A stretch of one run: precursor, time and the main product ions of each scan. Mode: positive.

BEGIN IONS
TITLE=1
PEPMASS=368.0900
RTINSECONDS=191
152.0993 42
175.1380 37
184.0395 97
298.1728 125
305.2012 51
309.1574 43
310.2393 66
332.2249 51
333.1738 164
334.1472 41
335.1468 96
349.1953 92
350.2930 245
351.1997 999
END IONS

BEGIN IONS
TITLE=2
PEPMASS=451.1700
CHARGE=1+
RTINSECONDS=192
117.0102 44
165.0317 162
175.0160 54
231.0789 83
275.0689 38
313.1209 55
321.0297 63
331.1314 999
339.0401 137
369.1837 77
377.0927 426
387.1944 541
395.1029 960
433.1549 495
END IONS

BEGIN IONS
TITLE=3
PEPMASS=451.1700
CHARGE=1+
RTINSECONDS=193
331.1693 39
387.2277 510
395.1032 999
433.1760 459
END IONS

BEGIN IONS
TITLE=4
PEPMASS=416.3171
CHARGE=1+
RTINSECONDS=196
255.1604 63
256.1765 88
269.0479 58
339.2541 58
357.0165 159
358.1410 167
359.1711 92
370.3440 95
371.2556 65
372.0388 62
381.2234 307
384.1488 120
398.2068 421
399.2375 999
END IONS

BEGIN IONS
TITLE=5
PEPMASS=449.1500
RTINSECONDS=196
260.9932 126
337.0246 354
393.0873 999
END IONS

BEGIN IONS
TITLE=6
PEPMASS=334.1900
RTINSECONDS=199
97.1240 300
101.0704 334
113.1031 254
115.0135 196
149.0579 213
157.1376 178
167.0783 166
169.0795 194
171.1917 318
299.2106 190
302.2420 170
315.2125 164
316.1910 799
317.1207 999
END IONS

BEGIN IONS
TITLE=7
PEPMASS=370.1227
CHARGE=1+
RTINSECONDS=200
156.0366 79
167.1314 72
289.2078 39
294.1462 158
311.2693 42
312.3714 47
322.1457 999
323.1772 39
338.1176 414
352.2812 60
353.2435 49
END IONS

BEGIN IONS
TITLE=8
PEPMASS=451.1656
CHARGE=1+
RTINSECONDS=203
331.1082 46
387.1917 500
395.0966 999
433.1310 450
END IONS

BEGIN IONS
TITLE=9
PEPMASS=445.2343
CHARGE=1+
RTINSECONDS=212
121.0660 264
133.0860 403
165.0914 420
181.0855 248
183.0635 277
237.1112 254
255.1202 279
271.2066 999
300.1450 403
313.1634 484
315.1801 252
316.1839 760
341.0181 300
428.1317 465
END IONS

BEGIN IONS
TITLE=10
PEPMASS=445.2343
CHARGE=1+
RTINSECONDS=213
271.2468 123
313.2823 55
371.2732 40
385.2031 97
387.1597 100
400.9865 58
409.2749 56
410.2700 43
413.1450 56
427.1353 537
428.2723 999
429.1655 265
436.9186 50
445.2321 282
END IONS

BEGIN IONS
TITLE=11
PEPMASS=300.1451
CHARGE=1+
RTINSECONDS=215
160.1852 49
169.2144 41
212.2006 63
225.1855 41
240.0588 102
241.0104 97
242.2206 64
254.2385 105
256.2078 46
258.1901 53
264.1001 77
268.2431 120
282.1703 579
283.1421 999
END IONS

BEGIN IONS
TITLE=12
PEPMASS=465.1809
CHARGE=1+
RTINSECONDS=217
331.1489 41
387.1924 649
409.0799 591
433.1656 999
433.7715 30
END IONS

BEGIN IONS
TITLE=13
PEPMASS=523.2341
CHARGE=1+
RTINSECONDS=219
239.1881 68
349.1150 63
393.2634 70
407.3687 71
423.2525 61
435.1466 148
463.2549 531
465.1946 999
479.2312 132
487.2425 168
491.2527 66
505.1801 561
506.1661 210
514.7017 189
END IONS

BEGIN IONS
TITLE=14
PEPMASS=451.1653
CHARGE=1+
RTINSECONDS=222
331.1478 44
387.1968 579
395.0747 999
433.1446 501
END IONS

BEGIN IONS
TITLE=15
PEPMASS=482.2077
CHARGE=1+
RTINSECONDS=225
97.0661 406
133.0858 999
176.9758 365
179.7990 383
195.0423 881
321.7016 322
338.8422 379
425.1119 726
426.1181 813
447.2305 409
464.1628 436
END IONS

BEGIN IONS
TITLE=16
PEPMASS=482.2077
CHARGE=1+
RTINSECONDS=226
397.1991 50
419.2220 36
422.1888 42
423.1647 45
424.2428 34
425.0836 58
426.1755 71
440.0468 95
463.2914 30
464.2475 206
465.1643 999
465.9426 32
END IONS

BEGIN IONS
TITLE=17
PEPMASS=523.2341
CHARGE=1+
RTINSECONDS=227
279.1330 41
349.3017 44
435.2457 39
463.3077 130
465.1652 999
479.1350 35
481.0900 39
491.3634 40
505.2804 190
506.1995 103
514.7598 80
END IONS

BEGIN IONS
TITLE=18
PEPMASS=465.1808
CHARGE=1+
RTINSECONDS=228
331.1607 38
387.2158 620
409.1045 360
433.1789 999
END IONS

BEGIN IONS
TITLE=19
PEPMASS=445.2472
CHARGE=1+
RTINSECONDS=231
197.0242 41
271.2981 120
341.2477 41
385.1667 119
387.2736 103
389.0772 51
401.1452 61
403.2908 60
409.2654 55
413.2105 44
427.2666 936
428.2903 999
429.0965 313
436.8203 46
END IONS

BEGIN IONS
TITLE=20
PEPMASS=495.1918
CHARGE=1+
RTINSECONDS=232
369.1707 141
439.1160 999
END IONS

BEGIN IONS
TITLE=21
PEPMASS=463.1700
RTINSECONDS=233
275.0086 180
351.0399 204
407.1029 999
463.1688 579
END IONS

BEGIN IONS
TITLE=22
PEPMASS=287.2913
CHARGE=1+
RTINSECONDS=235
104.0564 85
128.0678 105
147.0499 999
159.2090 34
201.0999 39
202.0839 59
227.1857 31
259.1978 31
269.1483 143
END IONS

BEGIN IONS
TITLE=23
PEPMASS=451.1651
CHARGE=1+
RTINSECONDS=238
331.0763 45
387.1677 528
395.0681 999
433.1213 456
END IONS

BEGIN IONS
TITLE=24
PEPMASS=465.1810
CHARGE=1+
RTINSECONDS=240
331.2091 36
377.0943 30
387.2106 638
409.1345 451
433.1491 999
END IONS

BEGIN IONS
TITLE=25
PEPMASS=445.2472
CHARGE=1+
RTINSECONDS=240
315.1182 33
427.3365 427
428.2820 999
429.1267 50
END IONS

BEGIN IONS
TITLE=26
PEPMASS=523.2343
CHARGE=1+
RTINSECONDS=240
249.2590 30
463.1339 140
465.1199 999
491.3248 37
493.2756 40
504.4992 33
505.2903 111
506.1782 172
514.6030 33
END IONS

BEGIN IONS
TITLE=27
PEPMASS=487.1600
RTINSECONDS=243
244.2430 999
405.2518 69
406.2732 54
407.3566 36
427.2352 47
431.1165 58
439.9020 184
455.2359 36
469.3042 127
470.2624 55
482.0507 125
END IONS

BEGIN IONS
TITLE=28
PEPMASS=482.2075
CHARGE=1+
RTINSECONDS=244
440.2149 85
464.3048 120
465.1359 999
END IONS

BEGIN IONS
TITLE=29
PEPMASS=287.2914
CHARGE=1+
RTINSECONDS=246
104.0433 107
128.0326 115
147.0640 999
269.2158 47
END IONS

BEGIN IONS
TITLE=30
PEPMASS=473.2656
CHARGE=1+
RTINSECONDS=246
360.2866 37
396.7543 50
409.1685 115
410.2128 30
413.1901 49
415.0249 63
420.0614 31
425.3234 342
437.1605 34
455.1191 188
456.2737 49
461.8087 54
467.3770 999
END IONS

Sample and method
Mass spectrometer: LTQ Velos ETD
Run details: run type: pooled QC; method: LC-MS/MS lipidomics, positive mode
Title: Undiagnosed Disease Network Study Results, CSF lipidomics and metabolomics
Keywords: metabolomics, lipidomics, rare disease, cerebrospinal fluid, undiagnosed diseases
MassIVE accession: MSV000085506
